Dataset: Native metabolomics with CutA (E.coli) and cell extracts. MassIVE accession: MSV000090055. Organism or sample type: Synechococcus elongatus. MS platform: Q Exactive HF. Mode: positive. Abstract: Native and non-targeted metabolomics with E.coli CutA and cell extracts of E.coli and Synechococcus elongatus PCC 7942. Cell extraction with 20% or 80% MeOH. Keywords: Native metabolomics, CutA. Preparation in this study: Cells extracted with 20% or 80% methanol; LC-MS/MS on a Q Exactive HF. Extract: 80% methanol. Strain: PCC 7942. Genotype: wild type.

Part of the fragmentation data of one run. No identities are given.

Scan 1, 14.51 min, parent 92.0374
89.002	100
52.019	91
59.931	33
90.001	20
76.934	7
61.929	6
66.022	6
60.931	5
86.941	5
77.995	5

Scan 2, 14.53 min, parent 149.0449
91.058	100
121.029	74
149.045	43
73.047	39
75.027	32
80.050	31
65.039	26
111.044	21
93.037	18
121.038	18

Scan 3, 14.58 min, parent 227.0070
133.035	100
151.045	41
227.007	41
147.050	24
165.061	18
103.024	10
121.035	5
156.050	4
196.996	4
174.060	3

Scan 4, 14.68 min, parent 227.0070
133.035	100
227.007	43
151.045	37
147.050	26
165.061	15
103.024	7
196.996	5
121.035	4
215.006	4
156.050	3

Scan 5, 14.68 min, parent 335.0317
260.995	100
242.984	91
149.012	54
131.002	22
167.022	11
186.958	8
246.978	7
228.969	6
204.969	5
284.009	5

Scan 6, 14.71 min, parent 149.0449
91.058	100
149.045	56
121.028	46
73.048	42
93.037	35
75.027	28
105.963	22
65.039	19
117.895	11
121.038	10

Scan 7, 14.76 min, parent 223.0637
149.012	100
223.064	67
91.058	31
167.022	28
131.002	26
209.012	20
56.965	19
207.034	16
73.047	12
93.055	10

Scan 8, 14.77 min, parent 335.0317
260.995	100
242.985	90
149.012	53
131.002	25
167.023	10
186.959	8
228.968	7
284.013	6
204.969	6
246.979	5

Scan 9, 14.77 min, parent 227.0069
133.035	100
227.007	40
151.045	31
147.050	27
165.061	15
103.024	9
152.987	8
197.013	6
149.012	5
121.035	4

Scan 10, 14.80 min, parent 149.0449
91.058	100
149.045	64
121.029	60
93.037	48
73.047	43
65.039	26
75.027	25
121.039	15
108.076	9

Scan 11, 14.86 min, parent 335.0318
260.995	100
242.984	91
149.012	51
131.002	23
186.958	8
167.023	8
246.979	6
284.011	6
228.969	6
204.969	5

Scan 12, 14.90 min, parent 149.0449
91.058	100
149.044	53
121.029	48
93.037	44
73.047	39
65.039	24
75.026	21
121.038	13

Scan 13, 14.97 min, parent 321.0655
229.019	100
199.008	36
154.982	30
211.008	21
228.977	20
168.998	11
172.992	9
226.239	9
129.034	6
172.953	6

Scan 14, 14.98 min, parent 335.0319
260.995	100
242.984	96
149.012	57
131.002	23
186.958	10
204.969	8
167.022	7
246.979	7
332.803	5
284.009	5

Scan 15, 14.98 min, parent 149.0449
91.058	100
149.045	54
73.047	52
93.038	46
121.029	40
65.039	29
75.027	23
136.003	13
121.038	10

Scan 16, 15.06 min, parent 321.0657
229.019	100
199.008	44
154.982	25
211.007	19
172.992	10
228.977	10
180.997	8
168.997	5
142.982	5
246.991	4

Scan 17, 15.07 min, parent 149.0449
91.058	100
149.045	75
93.037	52
121.029	51
73.047	48
75.027	38
65.039	14

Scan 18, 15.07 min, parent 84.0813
84.081	100
56.050	17
70.942	14
53.003	10
55.055	10
72.938	8
55.935	7
66.027	4

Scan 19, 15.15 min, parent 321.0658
229.019	100
199.008	58
154.981	26
211.008	22
172.992	15
221.073	12
180.997	10
228.976	8
168.997	5
142.981	5

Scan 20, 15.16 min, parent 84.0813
84.081	100
56.050	22
53.003	14
55.055	10
55.935	9
70.942	9
72.938	6

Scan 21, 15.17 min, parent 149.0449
91.058	100
149.045	55
93.038	41
73.047	40
121.029	40
75.027	31
65.039	18
133.015	13
121.038	9

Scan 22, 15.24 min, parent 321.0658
229.018	100
199.008	44
154.982	28
211.008	22
221.076	10
172.993	9
180.997	8
228.977	6
168.997	6
142.981	5

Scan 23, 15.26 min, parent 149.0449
91.058	100
149.045	46
121.029	43
73.047	42
93.037	40
75.027	27
65.039	13
121.039	12

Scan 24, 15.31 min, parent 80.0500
80.050	100
53.003	57
53.998	11
53.039	7
76.027	6

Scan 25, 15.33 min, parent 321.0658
229.019	100
199.008	39
154.982	22
211.008	21
172.992	10
180.998	9
228.979	4
168.997	4
142.982	3
246.987	3

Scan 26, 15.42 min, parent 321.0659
229.019	100
199.008	40
154.982	22
211.008	19
172.993	10
180.997	7
221.081	7
142.982	6
229.045	4
168.997	4

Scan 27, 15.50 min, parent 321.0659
229.019	100
199.008	46
154.982	26
211.008	22
172.992	13
180.997	9
168.997	5
221.067	5
221.091	4
228.978	4

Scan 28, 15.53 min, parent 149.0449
91.058	100
149.045	57
93.037	51
121.029	43
73.048	43
75.027	32
72.938	11
65.039	11
77.006	11

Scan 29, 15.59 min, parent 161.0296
133.035	100
161.030	66
151.045	42
133.065	32
103.024	20
121.035	10
132.959	6
131.020	5
105.004	5
123.023	4

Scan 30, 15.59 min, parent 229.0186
156.978	100
201.005	96
144.978	33
170.994	29
174.989	28
213.004	26
182.994	22
118.963	13
154.982	12
155.982	6

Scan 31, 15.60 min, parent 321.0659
229.019	100
199.008	42
154.982	23
211.008	21
172.992	11
180.997	8
168.997	6
228.977	5
142.982	5

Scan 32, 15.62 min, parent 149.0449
91.058	100
93.037	50
149.045	50
121.029	38
73.047	38
75.027	27
121.038	9
56.034	7

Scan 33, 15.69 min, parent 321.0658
229.019	100
199.008	41
154.982	26
211.008	22
172.993	12
180.997	10
221.076	8
168.997	5
228.977	4
142.982	4

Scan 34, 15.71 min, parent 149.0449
91.058	100
93.037	50
149.045	47
121.029	42
73.047	39
75.027	25
65.039	11

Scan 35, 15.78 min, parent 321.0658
229.018	100
199.008	46
154.982	23
211.008	22
172.993	13
180.997	10
221.080	9
142.982	6
168.997	5
228.978	4

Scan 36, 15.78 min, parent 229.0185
156.978	100
201.005	92
144.978	35
170.994	33
174.989	25
182.994	21
213.005	21
154.982	11
118.963	8
223.046	7

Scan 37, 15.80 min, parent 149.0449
91.058	100
149.045	68
73.047	50
93.037	50
121.029	33
75.027	33
121.039	10
65.039	9
63.036	8

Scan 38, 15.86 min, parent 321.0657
229.019	100
199.008	48
154.982	29
211.008	22
180.998	11
172.992	10
221.084	6
168.997	4
228.978	4
229.045	4

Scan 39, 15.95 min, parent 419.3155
71.086	100
149.023	83
85.102	52
57.071	51

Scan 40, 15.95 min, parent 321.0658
229.019	100
199.008	47
154.982	25
211.008	21
180.998	11
172.992	11
168.998	5
142.982	5
229.045	4
303.313	3

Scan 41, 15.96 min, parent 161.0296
133.035	100
161.029	72
151.045	50
133.065	38
103.024	17
121.035	14
105.003	5
119.086	5
88.022	5
132.958	4

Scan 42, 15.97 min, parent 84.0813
56.050	100
84.081	85
53.003	49
53.998	15

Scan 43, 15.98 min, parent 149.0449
91.058	100
149.045	54
93.037	48
73.047	36
121.028	34
75.027	23
65.039	14
133.014	9
121.065	7

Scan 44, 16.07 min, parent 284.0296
269.977	100
270.002	51
91.058	43
73.047	21

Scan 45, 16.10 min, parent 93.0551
57.034	100
91.055	13
75.045	6
53.039	4

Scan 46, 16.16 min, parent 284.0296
269.977	100
269.999	79
91.058	45
73.047	40
93.055	21

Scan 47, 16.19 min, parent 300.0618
286.029	100
300.063	41
270.000	35
91.058	22
236.888	19
73.047	19
201.173	15

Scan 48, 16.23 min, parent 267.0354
91.058	100
73.047	49
229.002	25
252.985	19
222.094	16
267.034	16
265.021	8
227.021	7

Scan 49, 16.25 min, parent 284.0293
269.998	100
269.977	73
91.058	41
73.047	31
92.057	18
252.738	17
116.920	17
93.055	15
61.891	14

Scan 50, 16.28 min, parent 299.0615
285.028	100
268.996	34
283.050	23
91.058	23
299.062	17
73.047	11
227.039	8
267.017	8
93.054	7
75.044	4

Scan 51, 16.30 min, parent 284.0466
269.977	100
269.999	85
284.050	72
91.058	51
93.054	27
73.047	27
92.057	26
267.998	23
229.035	19
209.263	19

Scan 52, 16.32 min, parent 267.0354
91.058	100
73.047	57
229.001	38
252.982	24
222.103	21
267.035	19
265.020	15
247.013	9
225.042	7
227.021	6

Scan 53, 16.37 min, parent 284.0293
269.999	100
269.976	81
91.058	54
223.138	48
73.047	26
228.039	23
267.999	22
260.243	22
223.117	21
69.056	19

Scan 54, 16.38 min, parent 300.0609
286.028	100
269.996	36
300.062	19
284.050	14
91.058	14
171.865	14
51.992	12

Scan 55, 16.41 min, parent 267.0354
91.058	100
73.047	53
229.002	30
252.983	26
265.020	11
227.021	11
267.032	8
251.742	4
186.862	4

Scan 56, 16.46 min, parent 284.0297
269.998	100
269.976	85
91.058	60
93.055	34
268.999	24
73.047	24
122.924	17
137.000	17
228.037	16

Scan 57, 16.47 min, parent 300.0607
286.028	100
269.996	37
222.922	30
91.057	26
300.062	20
284.048	19
222.942	16
92.997	13
89.005	12

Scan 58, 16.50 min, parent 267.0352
91.058	100
73.047	56
229.002	25
252.984	14
222.098	14
267.034	13
265.020	10
227.023	10
247.012	8
225.043	6

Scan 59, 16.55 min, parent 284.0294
269.998	100
269.975	75
91.058	59
93.055	29
73.047	29
268.022	21
240.748	14
188.963	14
201.232	14
228.092	13

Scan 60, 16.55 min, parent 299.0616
285.028	100
268.997	33
91.058	27
283.051	24
73.047	12
299.064	12
227.041	9
93.055	7
267.018	5
75.044	4

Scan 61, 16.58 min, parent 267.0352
91.058	100
73.047	60
229.002	26
252.983	19
267.035	16
265.019	16
224.039	12
227.022	8
221.168	6
58.083	5

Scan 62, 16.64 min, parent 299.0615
285.028	100
268.996	37
91.058	23
283.049	21
73.047	17
299.060	13
227.040	7
93.055	7
225.042	6
267.019	6

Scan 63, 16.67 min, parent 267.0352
91.058	100
73.047	56
229.002	34
252.984	16
267.035	14
265.020	9
227.022	7
247.012	7
251.005	5
159.026	5

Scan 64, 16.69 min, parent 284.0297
269.976	100
269.999	77
221.749	49
91.058	46
73.047	40
93.054	37
228.040	19

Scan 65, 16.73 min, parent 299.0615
285.028	100
268.996	35
91.058	25
283.050	20
299.060	13
73.048	11
227.039	8
267.017	8
93.054	7
284.028	3

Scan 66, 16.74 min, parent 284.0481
269.997	100
91.058	56
269.975	48
284.051	46
73.047	31
92.057	14

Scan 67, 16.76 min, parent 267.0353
91.058	100
73.047	59
229.001	39
252.984	22
267.034	14
265.019	13
227.023	13
211.026	6
251.003	6
110.969	6

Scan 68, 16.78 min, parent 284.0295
269.976	100
269.999	90
91.058	87
73.047	43
155.017	16

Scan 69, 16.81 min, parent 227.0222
113.964	100
167.110	70
55.075	62

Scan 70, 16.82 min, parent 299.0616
285.028	100
268.997	41
91.058	26
283.049	22
299.063	13
73.047	12
93.054	8
227.041	7
225.042	5
267.017	5

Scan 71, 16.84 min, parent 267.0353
91.058	100
73.047	59
229.002	31
252.982	24
267.034	17
265.021	13
225.043	7
226.261	7
247.012	5

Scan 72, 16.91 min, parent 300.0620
286.026	100
269.998	43
223.182	41
300.061	31
284.051	26
91.058	24
93.055	19

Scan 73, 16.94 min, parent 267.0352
91.058	100
73.047	48
229.002	33
252.984	20
267.034	12
227.023	12
222.100	10
265.020	9
225.045	6
241.844	5

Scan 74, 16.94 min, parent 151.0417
151.042	100
109.065	89
107.086	68
81.070	58
95.086	56
105.071	39
93.037	36
109.102	35
123.117	31
123.080	30

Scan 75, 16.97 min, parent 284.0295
269.999	100
269.975	57
91.058	50
73.047	30
93.055	20
73.924	14
96.024	13

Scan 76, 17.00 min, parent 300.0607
286.028	100
269.996	31
73.047	18
284.049	15
285.027	15
91.058	13
150.059	12
137.095	12
202.206	12
255.042	11

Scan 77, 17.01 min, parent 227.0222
116.993	100
55.055	79
125.039	77

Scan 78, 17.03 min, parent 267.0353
91.058	100
73.047	57
229.001	30
252.984	20
267.034	17
265.021	13
227.022	12
239.764	6
100.032	4

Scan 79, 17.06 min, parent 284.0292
269.999	100
269.976	90
91.058	71
73.048	29
92.057	28
93.054	20
168.199	19
202.227	18
254.793	18
74.047	17

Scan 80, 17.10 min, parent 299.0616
285.028	100
268.996	33
91.058	23
283.050	20
227.040	10
73.047	10
299.061	9
267.017	7
93.054	6
225.044	4

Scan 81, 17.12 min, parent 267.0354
91.058	100
73.047	56
229.002	33
252.984	21
267.035	14
219.749	11
265.020	7
247.014	5
60.074	5
142.010	5

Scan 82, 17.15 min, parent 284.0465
269.999	100
269.976	86
91.058	79
284.049	75
93.055	35
73.047	30
92.057	23
155.912	17

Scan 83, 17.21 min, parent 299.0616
285.028	100
268.996	39
91.058	28
283.049	24
227.040	10
73.047	9
299.060	9
93.054	8
222.112	7
267.017	7

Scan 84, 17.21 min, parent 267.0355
91.058	100
73.047	49
229.002	26
219.743	21
252.983	18
265.020	16
267.034	15
227.022	10
225.043	9
248.113	6

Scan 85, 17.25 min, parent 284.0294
269.999	100
269.976	75
91.058	64
93.055	29
73.047	27
268.000	21
228.040	21
268.998	18
222.158	17
59.987	16

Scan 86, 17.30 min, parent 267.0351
91.058	100
73.047	65
229.001	30
252.983	22
267.035	17
227.023	11
265.021	10
251.003	6
247.011	6

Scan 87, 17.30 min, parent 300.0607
286.029	100
269.996	32
284.049	19
91.058	16
285.029	13
300.059	13
100.028	11

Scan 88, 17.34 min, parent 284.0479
269.998	100
269.976	100
284.052	70
91.058	57
73.047	25
268.022	20
92.057	19
228.039	18
201.090	17
215.874	14

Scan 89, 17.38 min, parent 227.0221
220.375	100
89.605	31
117.389	31
69.071	30
87.802	28
52.657	25

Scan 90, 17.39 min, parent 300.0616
286.028	100
222.119	46
269.996	42
120.077	17
288.684	17

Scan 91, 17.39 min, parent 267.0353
91.058	100
73.047	65
229.001	37
252.984	27
267.034	19
265.020	18
227.022	11
251.005	8
211.028	6
225.044	6

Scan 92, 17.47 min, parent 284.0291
269.998	100
269.976	77
91.058	48
73.047	22
74.047	21
75.044	19
92.057	19
93.054	18
228.041	17
267.995	16

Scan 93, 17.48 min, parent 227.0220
62.076	100

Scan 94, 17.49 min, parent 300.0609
286.029	100
269.997	58
284.048	15
78.966	12
91.057	11
77.045	10
300.065	10
285.028	10
272.177	9
65.908	8

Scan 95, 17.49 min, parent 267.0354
91.058	100
73.047	58
229.001	30
252.984	21
227.023	14
265.021	14
267.034	11
225.042	5
215.978	4
202.891	4

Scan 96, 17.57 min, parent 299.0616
285.028	100
268.997	38
91.058	24
283.050	19
73.047	13
227.041	7
267.018	5
299.060	5
93.055	5
223.187	4

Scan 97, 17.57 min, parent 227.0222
174.050	100
190.109	100
132.917	91
225.047	88

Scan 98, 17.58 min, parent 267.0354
91.058	100
73.047	45
229.001	29
252.983	19
267.035	13
265.020	12
227.023	11
225.044	5
54.970	4
152.138	3

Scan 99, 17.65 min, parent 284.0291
269.998	100
269.975	66
91.058	59
93.055	33
73.047	27
92.057	15
267.995	14
167.126	14
226.043	14
169.822	13

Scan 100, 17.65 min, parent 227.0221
223.165	100
191.778	34
117.924	32
